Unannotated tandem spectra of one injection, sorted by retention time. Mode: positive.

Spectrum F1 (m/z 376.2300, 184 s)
	359.141,1000
	157.045,431
	341.179,354
	99.036,324
	358.186,314
	376.235,277
	97.128,97
	113.017,88
	169.058,73
	299.189,72
	111.076,67
	331.124,64
	115.029,61
	300.976,57
	246.257,55
	313.233,55
	123.045,49
	125.123,46
	316.174,44
	141.141,39
	340.351,37
	101.024,35

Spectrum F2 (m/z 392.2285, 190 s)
	188.002,1000
	274.012,208
	244.056,127
	204.047,61
	203.044,57
	99.044,47
	374.055,44
	97.065,40
	113.060,38
	123.081,30
	196.076,27
	115.076,22

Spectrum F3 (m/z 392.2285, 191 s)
	273.990,1000
	375.148,821
	374.191,729
	244.054,228
	357.156,228
	157.049,216
	113.118,159
	99.050,138
	97.050,130
	337.045,128
	329.297,120
	115.032,111
	204.056,109
	262.210,107
	188.087,97
	332.119,95
	341.302,83
	275.023,80
	109.079,68
	123.151,68
	356.329,67
	153.148,65

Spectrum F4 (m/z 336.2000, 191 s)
	318.221,1000
	277.186,535
	319.180,366
	301.218,117
	276.279,112
	222.109,111
	123.091,100
	278.229,93
	218.231,92
	99.098,91
	290.144,88
	164.055,78
	248.254,78
	97.028,76
	292.214,69
	300.239,69
	115.156,68
	273.253,61
	141.096,60
	262.107,56
	131.013,53
	113.122,52

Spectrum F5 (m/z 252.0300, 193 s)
	252.033,1000
	234.143,168
	233.227,100
	210.162,30
	123.148,29
	206.239,25
	192.166,19
	181.217,18
	215.237,18
	193.128,18
	209.205,17
	235.219,17
	163.189,15
	216.183,14
	124.163,14
	176.085,14
	187.192,13
	109.093,12
	182.163,12
	196.140,11
	175.158,10
	194.239,9

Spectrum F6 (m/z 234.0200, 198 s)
	217.094,1000
	216.122,459
	199.195,299
	215.173,286
	174.133,80
	149.095,75
	192.178,68
	171.158,67
	173.115,67
	176.118,54
	175.080,51
	123.107,47
	190.187,44
	206.205,40
	150.025,32
	197.873,31
	163.206,31
	189.183,29
	211.911,26
	135.140,25
	122.038,25
	156.999,21

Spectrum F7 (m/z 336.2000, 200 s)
	318.222,1000
	319.133,592
	222.041,192
	115.021,171
	248.218,155
	276.196,131
	278.121,127
	290.158,121
	301.190,107
	113.090,103
	131.035,100
	300.209,97
	277.172,93
	292.141,89
	99.127,81
	204.197,72
	124.118,57
	236.213,54
	180.161,52
	111.128,52
	123.149,52
	101.110,51

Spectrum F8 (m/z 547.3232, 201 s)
	529.305,1000
	530.387,488
	417.326,357
	512.394,206
	487.362,190
	449.062,142
	503.438,135
	489.331,132
	511.140,121
	501.377,99
	401.395,88
	471.259,85
	327.231,77
	515.426,74
	470.270,74
	357.249,70
	433.206,68
	303.231,68
	473.370,65
	343.197,64
	485.433,64
	319.314,62

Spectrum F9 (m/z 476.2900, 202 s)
	459.253,1000
	458.492,199
	441.256,163
	399.302,84
	123.071,74
	346.264,73
	157.066,69
	113.094,68
	416.266,55
	457.449,54
	111.062,42
	181.062,37
	431.346,37
	99.117,31
	169.119,29
	425.275,28
	329.309,28
	302.998,27
	413.272,27
	155.150,27
	345.125,26
	231.957,26

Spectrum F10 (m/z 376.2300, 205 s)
	359.171,1000
	157.056,430
	341.283,327
	99.015,315
	358.268,210
	169.110,102
	113.049,96
	97.085,76
	115.142,59
	123.160,58
	299.109,53
	313.226,50
	331.314,44
	215.182,44
	316.260,44
	139.071,43
	246.252,42
	141.104,42
	109.144,37
	125.129,37
	127.070,37
	171.017,36

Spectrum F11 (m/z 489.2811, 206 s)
	471.304,1000
	480.830,966
	472.316,803
	429.174,348
	359.324,265
	454.401,186
	431.242,158
	401.200,144
	443.406,138
	391.157,137
	412.271,130
	470.341,129
	415.333,117
	335.184,82
	331.020,81
	447.085,80
	445.239,79
	277.262,76
	285.189,75
	255.223,74
	373.214,72
	279.101,70

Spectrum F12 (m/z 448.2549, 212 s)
	431.224,1000
	318.139,296
	430.341,293
	413.213,280
	169.183,251
	115.080,177
	123.123,137
	141.071,136
	157.080,127
	109.108,122
	371.247,110
	97.104,103
	113.120,95
	385.306,91
	204.194,73
	397.346,72
	111.109,69
	429.425,65
	139.158,64
	187.208,63
	403.364,58
	165.142,56

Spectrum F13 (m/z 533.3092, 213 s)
	515.292,1000
	516.282,801
	524.990,659
	475.121,452
	498.321,308
	473.336,255
	403.364,208
	474.078,179
	487.424,160
	445.387,153
	497.438,136
	489.408,127
	435.221,120
	415.741,116
	527.354,108
	401.356,103
	329.243,101
	457.415,101
	327.353,88
	349.124,88
	267.181,80
	360.269,78

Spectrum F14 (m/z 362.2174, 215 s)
	345.203,1000
	344.410,394
	97.101,191
	157.118,175
	99.122,163
	101.063,152
	327.233,136
	113.114,126
	232.149,101
	215.115,79
	317.328,64
	181.165,63
	141.146,62
	123.118,62
	111.051,58
	95.104,55
	299.217,53
	302.279,46
	295.258,46
	285.314,45
	127.055,44
	316.226,38

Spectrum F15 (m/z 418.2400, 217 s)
	401.220,1000
	400.474,308
	383.135,271
	341.316,129
	157.106,109
	99.083,100
	373.264,87
	123.098,84
	113.063,71
	358.337,63
	355.159,62
	97.080,60
	387.295,48
	155.032,45
	137.143,40
	121.113,32
	165.144,32
	343.272,32
	171.134,30
	288.316,30
	139.118,29
	115.092,29

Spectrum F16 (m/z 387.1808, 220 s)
	105.046,1000
	281.070,474
	263.048,175
	126.996,162
	369.167,99
	265.054,96
	119.015,64
	97.040,51
	145.034,49
	233.153,44
	245.121,36
	370.198,35
	255.120,31
	137.056,28
	108.998,27

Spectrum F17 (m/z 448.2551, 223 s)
	431.223,1000
	318.183,391
	430.376,341
	169.069,309
	413.214,272
	371.210,186
	99.104,183
	115.107,182
	157.071,158
	113.065,136
	141.096,123
	109.120,121
	187.174,105
	97.125,102
	124.999,101
	429.407,99
	137.147,92
	204.151,91
	381.246,82
	403.318,78
	229.073,76
	101.016,72

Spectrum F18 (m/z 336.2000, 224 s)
	318.208,1000
	97.065,708
	123.080,669
	318.243,668
	115.074,627
	101.060,445
	113.061,417
	322.251,412
	304.716,404
	95.001,385

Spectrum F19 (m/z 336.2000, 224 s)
	318.278,1000
	319.208,475
	248.155,135
	164.106,101
	115.124,101
	300.267,97
	278.216,95
	204.203,92
	276.302,82
	101.114,79
	123.093,76
	97.119,74
	173.093,73
	205.210,72
	308.379,72
	124.084,71
	99.055,68
	290.299,67
	292.180,66
	247.258,63
	109.067,62
	301.084,62

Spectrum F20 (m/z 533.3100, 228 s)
	515.200,1000
	524.759,773
	516.292,746
	473.442,458
	475.016,392
	403.252,360
	498.257,348
	445.123,225
	497.299,215
	525.419,204
	318.210,150
	459.312,149
	419.244,138
	433.227,118
	457.238,112
	489.296,111
	527.582,99
	181.160,94
	439.287,90
	488.523,88
	410.331,87
	341.130,87

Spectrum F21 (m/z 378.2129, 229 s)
	360.296,1000
	115.126,861
	361.251,744
	99.073,549
	157.088,526
	97.053,517
	248.201,340
	113.138,301
	123.127,258
	141.059,256
	311.240,164
	95.117,158
	343.244,147
	159.174,146
	318.281,132
	171.165,131
	290.332,130
	289.217,123
	319.200,116
	363.287,109
	139.146,107
	85.059,106

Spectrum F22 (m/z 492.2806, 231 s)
	492.287,1000
	474.373,728
	475.272,545
	362.340,340
	432.243,318
	457.339,228
	123.111,160
	157.083,134
	113.073,132
	111.094,130
	248.157,92
	425.142,87
	456.651,86
	137.086,80
	231.164,77
	304.298,75
	429.278,73
	473.430,70
	441.283,67
	319.246,64
	139.114,62
	439.265,62

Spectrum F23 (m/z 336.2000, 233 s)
	318.210,1000
	97.064,991
	318.238,856
	164.108,789
	218.156,656
	115.075,545
	123.080,481
	142.010,459
	94.069,434
	92.862,411
	101.056,405
	135.904,396
	243.737,394

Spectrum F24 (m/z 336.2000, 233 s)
	318.173,1000
	319.091,605
	290.292,195
	248.077,153
	276.276,107
	278.202,100
	301.240,99
	99.126,93
	113.126,88
	138.121,83
	222.249,80
	203.982,77
	164.199,68
	101.141,68
	115.131,66
	304.164,65
	236.224,65
	111.117,62
	179.107,56
	95.099,54
	131.107,48
	273.200,46

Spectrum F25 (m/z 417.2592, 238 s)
	401.212,1000
	383.161,187
	400.328,178
	157.141,126
	341.255,101
	123.043,77
	355.299,76
	113.076,71
	358.258,69
	373.384,64
	169.187,60
	372.766,55
	343.259,54
	97.034,52
	141.172,42
	382.223,37
	337.289,35
	271.213,33
	111.021,30
	101.099,30
	367.365,30
	115.067,30

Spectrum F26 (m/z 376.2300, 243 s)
	359.236,1000
	157.059,447
	341.242,338
	99.042,327
	97.058,104
	113.053,103
	123.058,85
	111.103,81
	169.134,76
	299.231,72
	115.142,65
	141.153,65
	316.225,59
	340.390,44
	331.205,43
	313.248,41
	181.145,40
	101.124,39
	109.061,37
	246.181,35
	153.180,34
	171.129,34

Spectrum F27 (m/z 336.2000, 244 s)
	318.170,1000
	319.219,568
	222.104,203
	278.198,186
	100.994,174
	300.232,153
	276.149,147
	115.126,139
	301.127,134
	290.150,122
	269.101,119
	99.114,105
	262.302,101
	285.194,91
	113.119,87
	97.119,85
	204.187,76
	261.192,74
	277.257,73
	141.011,71
	123.093,70
	273.187,68

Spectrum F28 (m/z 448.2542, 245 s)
	431.205,1000
	430.335,365
	413.199,338
	318.261,336
	169.075,274
	115.143,192
	98.992,174
	123.068,171
	113.090,154
	371.226,147
	429.496,135
	141.126,134
	157.102,132
	97.063,128
	108.988,124
	111.054,108
	392.070,101
	204.154,100
	397.221,93
	385.308,88
	388.269,85
	187.096,79

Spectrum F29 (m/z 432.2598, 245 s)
	415.238,1000
	414.177,132
	397.199,124
	302.223,60
	355.148,54
	381.308,52
	99.080,50
	113.004,48
	396.347,47
	127.117,47
	123.043,40
	111.114,32
	377.190,32
	171.088,32
	157.138,31
	387.263,30
	321.051,28
	153.029,26
	101.044,25
	167.154,23
	135.126,23
	357.223,23

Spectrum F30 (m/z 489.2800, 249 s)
	471.210,1000
	472.239,961
	480.885,534
	429.264,301
	454.214,258
	359.159,232
	401.297,187
	453.378,150
	443.444,125
	431.238,122
	255.207,119
	375.311,112
	357.217,108
	480.182,101
	412.336,97
	445.296,92
	361.198,90
	413.327,90
	391.041,87
	389.238,85
	301.276,81
	209.136,81

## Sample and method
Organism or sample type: Homo sapiens
Mass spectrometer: LTQ Velos ETD
Clinical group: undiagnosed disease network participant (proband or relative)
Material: blood plasma
Method: LC-MS/MS lipidomics, positive mode
Title: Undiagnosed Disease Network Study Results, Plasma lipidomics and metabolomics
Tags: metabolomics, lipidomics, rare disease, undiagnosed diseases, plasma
